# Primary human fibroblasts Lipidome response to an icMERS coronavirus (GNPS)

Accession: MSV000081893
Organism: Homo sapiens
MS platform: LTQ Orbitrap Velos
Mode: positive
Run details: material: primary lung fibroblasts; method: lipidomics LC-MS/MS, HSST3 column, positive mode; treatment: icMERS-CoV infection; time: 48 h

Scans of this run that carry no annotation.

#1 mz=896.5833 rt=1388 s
198.2029  5, 216.1989  4,
298.2134  32, 399.4158  12,
481.4537  54, 499.4824  13,
581.4922  100, 599.6326  4,
682.5751  17, 699.5948  51,
711.7505  4, 764.7668  88,
809.7606  7, 821.7871  13,
860.6801  4, 864.7960  3,
878.6096  13, 879.7505  4

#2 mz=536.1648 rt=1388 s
147.0649  3, 149.0444  54,
167.0549  16, 173.0804  2,
184.0728  7, 221.0836  11,
223.0628  9, 225.0420  5,
239.0941  6, 281.0504  60,
299.0610  100, 326.9644  6,
341.0171  7, 344.9753  25,
355.0686  3, 359.0275  15,
415.0354  37, 517.4243  2

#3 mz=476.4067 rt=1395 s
209.1164  4, 235.1320  3,
321.3560  9, 363.3311  4,
364.3361  100, 365.3311  6,
419.3426  3, 420.3017  8,
433.3185  3, 441.3212  3,
457.4574  4, 458.4027  17,
459.3127  20, 467.8065  13

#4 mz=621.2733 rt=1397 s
396.3282  4, 508.5088  14,
509.4620  6, 565.3137  100,
566.1947  2, 603.5720  2

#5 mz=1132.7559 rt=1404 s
99.0437  4, 111.0434  5,
131.1295  3, 133.0855  14,
155.0695  4, 171.1374  82,
199.1686  9, 227.1996  81,
272.3047  2, 300.1767  3,
309.2779  100, 354.2068  2,
405.9955  3, 493.8240  2,
501.0940  2, 571.2624  2,
895.8180  2, 1060.9813  3

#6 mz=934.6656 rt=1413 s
283.2308  53, 327.3305  3,
415.3237  8, 635.5424  3,
917.0723  14, 917.7715  100

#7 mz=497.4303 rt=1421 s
90.0629  12, 104.1068  15,
105.1100  3, 123.1170  3,
133.0856  100, 134.0889  26,
151.0958  3, 177.1115  23,
178.1148  11, 184.0727  32,
185.0761  7, 195.1221  7,
196.1245  3, 239.1480  4,
240.1511  3, 283.1741  26,
284.1779  24, 441.2182  2

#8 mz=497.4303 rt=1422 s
283.2126  32, 284.1991  27,
437.4655  6, 479.5421  30,
480.4889  100, 481.0992  5,
488.6526  6, 497.4320  11

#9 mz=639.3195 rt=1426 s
369.2246  11, 433.2166  4,
583.3698  28, 611.4465  100,
612.1243  4, 621.4655  5

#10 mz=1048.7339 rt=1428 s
309.3062  46, 335.2776  3,
353.2932  7, 397.4199  2,
441.3874  6, 485.4582  3,
723.5038  4, 987.7983  4,
1030.4897  3, 1031.8187  100

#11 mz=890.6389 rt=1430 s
283.2777  49, 591.5135  3,
829.8091  2, 873.0254  12,
873.7736  100, 874.8191  2

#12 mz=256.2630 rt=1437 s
137.0912  3, 144.1311  2,
149.1163  2, 152.1966  2,
154.0609  2, 157.1330  2,
171.1587  2, 172.1965  3,
182.1491  2, 196.2294  16,
198.0787  3, 199.1726  3,
203.2026  2, 210.2141  3,
220.2145  15, 221.2253  3,
238.1776  100, 239.2122  27

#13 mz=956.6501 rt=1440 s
309.2756  41, 631.4778  2,
895.6953  2, 939.1586  11,
939.7806  100

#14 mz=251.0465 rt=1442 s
121.1397  3, 123.1235  5,
125.1273  3, 137.1611  6,
149.1389  4, 163.2057  6,
165.2128  4, 175.1507  8,
179.2014  4, 181.2123  5,
193.2432  7, 195.2210  4,
205.2377  3, 209.2586  5,
215.2161  5, 223.1070  3,
233.2145  100, 233.9291  4

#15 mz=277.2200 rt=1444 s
132.1633  3, 135.1437  7,
146.1854  9, 151.1038  12,
161.2081  2, 163.1274  15,
165.0320  12, 175.1781  100,
203.2342  6, 207.2544  3,
219.2610  3, 221.2163  5,
231.2617  3, 235.1939  3,
259.2671  32, 260.1482  3

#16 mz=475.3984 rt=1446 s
209.1838  4, 321.3572  27,
363.3424  100, 363.9436  5,
403.4551  10, 419.3138  17,
457.4710  8, 460.4738  23

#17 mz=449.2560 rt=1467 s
323.3486  3, 337.3689  12,
347.4207  4, 349.3367  4,
375.4058  4, 389.3864  9,
391.4757  16, 393.2655  9,
403.4522  8, 405.4205  4,
407.4924  3, 413.4992  10,
417.3920  8, 421.4128  3,
430.5170  14, 431.4301  100,
432.3148  12, 433.2205  5

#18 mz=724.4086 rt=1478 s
364.3846  10, 539.5822  8,
622.8217  9, 625.7568  13,
626.6978  15, 637.4838  26,
638.4660  17, 647.5483  13,
661.6078  23, 663.6140  16,
664.5631  14, 666.7241  10,
689.5767  29, 690.5897  14,
696.8488  10, 705.7944  23,
706.6604  100, 707.5950  45

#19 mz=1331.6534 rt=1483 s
658.2758  18, 871.5271  17,
915.7531  20, 921.9546  26,
969.8563  23, 1002.8707  24,
1033.6128  30, 1149.9835  17,
1165.1329  69, 1189.9493  16,
1201.8134  24, 1270.0369  38,
1278.9108  16, 1296.0450  15,
1296.6757  23, 1298.9432  20,
1299.9224  34, 1314.1544  100

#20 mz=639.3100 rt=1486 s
337.0226  3, 338.0261  3,
339.0280  2, 393.0854  4,
394.0885  8, 395.0904  7,
471.1222  3, 525.1729  2,
526.1829  14, 527.1845  30,
582.2441  23, 583.2473  100,
639.3096  17

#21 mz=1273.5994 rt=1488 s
525.3180  11, 581.2981  41,
637.3783  100, 638.3528  2

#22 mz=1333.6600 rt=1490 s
412.3820  24, 462.7108  27,
584.3924  52, 694.4708  24,
889.7457  22, 1014.5103  100,
1076.9919  35, 1114.1573  47,
1165.9854  23, 1203.9872  36,
1215.9270  46, 1232.1534  23,
1257.5385  35, 1260.8281  38,
1289.4174  29, 1304.4835  54,
1315.3184  20, 1316.4633  20

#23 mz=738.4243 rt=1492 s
283.2689  7, 553.7026  7,
564.4709  5, 637.4053  78,
638.2419  7, 659.3419  6,
663.0814  8, 664.2975  16,
675.6356  6, 680.9647  6,
682.3488  29, 689.8427  7,
695.2568  7, 698.2917  5,
703.4729  6, 720.4097  100,
721.5736  27, 729.8656  10

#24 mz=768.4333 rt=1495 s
255.3172  14, 449.9920  13,
495.4229  11, 582.6440  11,
627.7596  73, 637.4514  22,
638.4899  13, 659.6400  18,
691.7670  12, 708.7108  43,
709.6321  17, 710.7621  25,
712.2759  22, 733.0387  29,
733.7808  77, 749.8275  21,
750.5696  100, 751.6099  89

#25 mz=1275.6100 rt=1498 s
525.2313  16, 526.3224  8,
527.2484  5, 581.4052  34,
582.3317  39, 583.2810  19,
637.4225  75, 638.3726  100,
639.4061  56, 1258.0524  2

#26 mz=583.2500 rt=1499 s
147.1167  2, 239.0463  2,
296.1120  2, 337.0229  7,
338.0265  6, 339.0278  2,
393.0856  14, 394.0889  18,
395.0910  7, 469.1169  2,
470.1201  8, 471.1225  4,
525.1787  11, 526.1827  71,
527.1851  38, 583.2479  100

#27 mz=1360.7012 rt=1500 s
512.2000  21, 561.3527  64,
661.6102  23, 724.6014  32,
911.9778  26, 978.6339  50,
1000.0215  37, 1026.0616  21,
1034.6451  23, 1042.4958  34,
1071.8033  24, 1139.6808  77,
1233.9030  31, 1263.1404  53,
1272.0713  30, 1303.9280  100,
1342.9380  25, 1344.4028  32

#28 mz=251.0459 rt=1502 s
117.0949  4, 121.1467  3,
123.0792  10, 132.1031  6,
137.1826  3, 163.0708  5,
174.9039  7, 177.2092  9,
181.1220  4, 191.2365  22,
195.1770  10, 205.1991  5,
205.8783  3, 207.1992  11,
214.2513  5, 215.2676  13,
221.1749  4, 233.1145  100

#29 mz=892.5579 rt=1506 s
256.2621  15, 393.0852  6,
469.1073  3, 525.1786  19,
581.2399  100, 582.2329  2,
637.3024  31

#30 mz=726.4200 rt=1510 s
369.2645  40, 370.2893  15,
627.7354  19, 628.7273  15,
637.5190  100, 652.6184  11,
663.6360  11, 666.6912  20,
668.7233  10, 670.4780  20,
677.5879  12, 691.7616  26,
696.3478  14, 699.3806  48,
707.5961  31, 708.6373  70,
709.6270  41, 717.9814  11

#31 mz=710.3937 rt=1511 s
283.3351  21, 431.3753  2,
487.3924  4, 637.4122  22,
654.4568  2, 675.6936  4,
691.8981  6, 692.7864  15,
693.6672  100, 694.5471  2

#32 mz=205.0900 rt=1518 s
95.1057  18, 119.1358  3,
121.1578  33, 123.1656  26,
135.1634  54, 135.8654  12,
147.1641  2, 149.1401  100,
154.1978  3, 159.1582  5,
161.1913  8, 163.1998  31,
169.1674  4, 187.2035  46

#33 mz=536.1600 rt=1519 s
102.0673  13, 104.1069  6,
117.0904  8, 124.0804  11,
131.0701  5, 133.0856  100,
134.0887  10, 149.0444  22,
155.0984  7, 177.1115  39,
199.1245  5, 221.1379  7,
223.0631  5, 281.0505  29,
299.0609  54, 344.9772  7,
359.0278  6, 415.0354  29

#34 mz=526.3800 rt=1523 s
104.1068  12, 105.1101  4,
141.0695  3, 184.0727  25,
185.0764  9, 186.0770  7,
227.0459  2, 239.0459  19,
240.0493  14, 283.1084  3,
284.1116  3, 337.0232  4,
338.0257  3, 413.0520  3,
414.0570  8, 469.1160  19,
470.1191  100, 508.3662  3

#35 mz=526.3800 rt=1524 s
184.0756  15, 185.0724  7,
186.0663  3, 469.2206  8,
470.2335  33, 506.5525  4,
507.5084  33, 508.5128  100,
509.5056  7

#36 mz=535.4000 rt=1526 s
97.1010  5, 102.0673  16,
104.1066  2, 111.1163  2,
117.0907  8, 124.0803  10,
131.0698  6, 133.0856  100,
146.0930  4, 155.0984  9,
175.0956  4, 177.1115  42,
199.1244  7, 221.1376  11,
265.1638  3, 313.3081  3

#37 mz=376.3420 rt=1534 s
83.0742  10, 95.0223  5,
97.1306  5, 99.0277  3,
113.0576  33, 125.0845  5,
131.0127  100, 137.1351  3,
139.1336  3, 163.1575  2,
191.2398  2, 255.2269  3,
261.2422  3, 283.3234  2,
293.3337  3, 302.2552  5,
358.3561  22, 359.3357  10

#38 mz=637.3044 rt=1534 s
337.0226  6, 393.0853  15,
469.1159  4, 525.1787  37,
581.2404  100, 637.3026  14

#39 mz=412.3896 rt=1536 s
238.2611  11, 239.0590  3,
273.1123  6, 338.4114  3,
339.3473  3, 352.3935  100,
353.3708  6, 354.4178  7,
365.3657  4, 367.4026  3,
370.3345  4, 371.3221  4,
376.4549  7, 380.4139  6,
384.4535  3, 393.4083  18,
394.3918  79, 395.4819  36

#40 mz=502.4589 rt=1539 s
140.0905  5, 251.2090  3,
363.3665  43, 389.4269  9,
390.3732  100, 391.0313  5,
484.4655  3, 485.3680  6

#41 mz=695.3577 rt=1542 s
309.3793  14, 310.3817  12,
311.3492  12, 451.5191  6,
517.4443  6, 608.5066  8,
634.7113  13, 635.4825  26,
636.4888  13, 637.5515  12,
639.5503  15, 649.5859  7,
659.7552  5, 662.5273  6,
676.6472  17, 677.5996  100,
678.6827  49, 687.4557  8

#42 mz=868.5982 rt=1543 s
199.1919  5, 227.1818  98,
303.1404  3, 309.2981  15,
359.3004  2, 431.3906  4,
475.4046  3, 487.3851  6,
531.4708  4, 681.4875  2,
851.6088  100

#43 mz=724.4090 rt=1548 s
309.3289  31, 310.3036  20,
311.1457  9, 625.6328  12,
648.4493  16, 656.4841  9,
663.7612  14, 664.7393  13,
665.7283  14, 666.5681  19,
675.3311  9, 679.5441  10,
688.5999  16, 689.5432  33,
692.5417  16, 705.6600  20,
706.5885  100, 707.5311  61

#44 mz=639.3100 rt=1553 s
394.0884  4, 395.0906  3,
526.1821  9, 527.1846  19,
582.2441  22, 583.2476  100,
639.3105  33

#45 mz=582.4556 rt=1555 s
283.3049  19, 525.2840  10,
526.3038  38, 527.3315  3,
563.9816  2, 565.5240  100

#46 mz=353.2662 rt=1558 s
95.1111  15, 97.0976  14,
109.0891  45, 111.1070  17,
123.1010  49, 125.0946  18,
137.0896  33, 151.0997  66,
165.1238  39, 179.1296  20,
191.1487  35, 193.1623  64,
207.2634  13, 233.2526  20,
275.3202  21, 281.2208  15,
317.3411  73, 335.3403  100

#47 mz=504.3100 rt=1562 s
140.0971  6, 141.1091  2,
251.1693  3, 252.1845  2,
363.3824  18, 364.3759  41,
365.3629  6, 377.3191  5,
389.4020  3, 390.4030  42,
391.3939  100, 392.3779  17,
443.3064  99, 461.3279  86,
486.4079  19

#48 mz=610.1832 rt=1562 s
149.0445  17, 167.0551  6,
221.0836  26, 225.0418  3,
239.0942  17, 266.9983  4,
281.0506  14, 285.0090  33,
299.0610  24, 344.9755  6,
355.0690  100, 371.2625  4,
400.9839  12, 415.0356  10,
418.9939  8, 525.3855  3

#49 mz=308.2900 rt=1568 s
83.0709  8, 111.0857  10,
125.1251  7, 152.1698  8,
164.1838  16, 166.2044  10,
168.1507  14, 178.1962  19,
180.1482  11, 182.0971  12,
192.1493  20, 194.1895  24,
206.2462  22, 208.1912  20,
220.1698  25, 234.1967  19,
290.3314  100, 291.1929  7

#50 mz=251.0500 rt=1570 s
117.0985  4, 123.1194  11,
132.1292  5, 133.1008  11,
139.1097  5, 149.1221  6,
175.1420  7, 177.0932  4,
189.1494  4, 191.2089  10,
193.2476  9, 205.2319  9,
209.1946  12, 215.1965  14,
223.2008  6, 232.2633  5,
233.1870  100, 234.1014  7

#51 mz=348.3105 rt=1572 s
95.0852  57, 104.9309  34,
109.1011  69, 123.1162  54,
128.1065  100, 137.1324  52,
151.0969  58, 167.1980  30,
259.8318  34, 270.2720  38,
329.2337  33, 330.2817  97,
330.3082  96

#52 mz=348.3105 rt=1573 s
124.1518  4, 164.1957  3,
165.1370  6, 166.1509  9,
221.2589  7, 222.2424  13,
226.2248  4, 246.2709  4,
264.2643  5, 272.3209  4,
290.2347  7, 302.3276  4,
303.2658  4, 305.2630  4,
311.1233  4, 313.3495  7,
330.3842  100, 331.2863  51

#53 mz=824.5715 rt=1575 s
171.1371  20, 199.1738  4,
227.1975  100, 227.8094  7,
309.3595  4, 359.3809  3,
431.2978  4, 487.4239  5,
568.3190  3, 737.6310  2,
764.8168  3, 765.8444  3,
788.6099  2, 806.7246  14,
807.6986  78

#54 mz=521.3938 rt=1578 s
283.3187  36, 419.4833  3,
445.3685  5, 447.5126  6,
460.4202  11, 461.4973  18,
463.4265  14, 465.4289  3,
477.4922  7, 478.4066  21,
485.4616  16, 486.4723  4,
489.5341  6, 493.6947  3,
502.5859  6, 503.5168  100,
504.4901  16, 505.3725  3

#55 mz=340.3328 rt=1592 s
165.1822  2, 226.2821  3,
256.2770  6, 267.3073  55,
267.9632  3, 270.2851  3,
282.3313  4, 283.2627  2,
284.3503  4, 295.3192  3,
298.3398  25, 299.0194  3,
304.3747  14, 305.3555  5,
308.3740  2, 312.3427  82,
322.3553  100, 323.3333  15

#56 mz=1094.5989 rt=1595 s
341.2531  8, 493.3064  32,
569.4478  3, 625.4326  41,
737.6157  2, 777.5261  100,
838.6884  3, 909.6290  53,
1034.9147  3, 1076.9814  6,
1077.8127  3

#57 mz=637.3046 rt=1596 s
337.0230  7, 393.0856  15,
469.1162  4, 525.1792  38,
581.2409  100, 637.3035  15

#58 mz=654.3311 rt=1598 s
309.3388  3, 310.3351  7,
373.3130  5, 397.3226  2,
398.3675  2, 486.5611  2,
501.5526  4, 542.5516  11,
582.6399  2, 596.5829  4,
597.5597  6, 598.4498  5,
623.7604  2, 635.7552  9,
636.8244  46, 637.5302  100

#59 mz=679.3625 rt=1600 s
133.0856  2, 184.0728  100,
185.0764  14, 301.2108  3,
309.2776  2, 491.3314  2,
505.3462  3

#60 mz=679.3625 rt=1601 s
184.0718  94, 185.0621  7,
309.3489  14, 423.1386  10,
491.3974  7, 505.4150  13,
567.5337  14, 591.1290  8,
603.5309  7, 618.9200  8,
619.5974  16, 620.9009  9,
621.5122  38, 623.5410  14,
643.7350  11, 660.6423  54,
661.5620  100, 662.5784  41
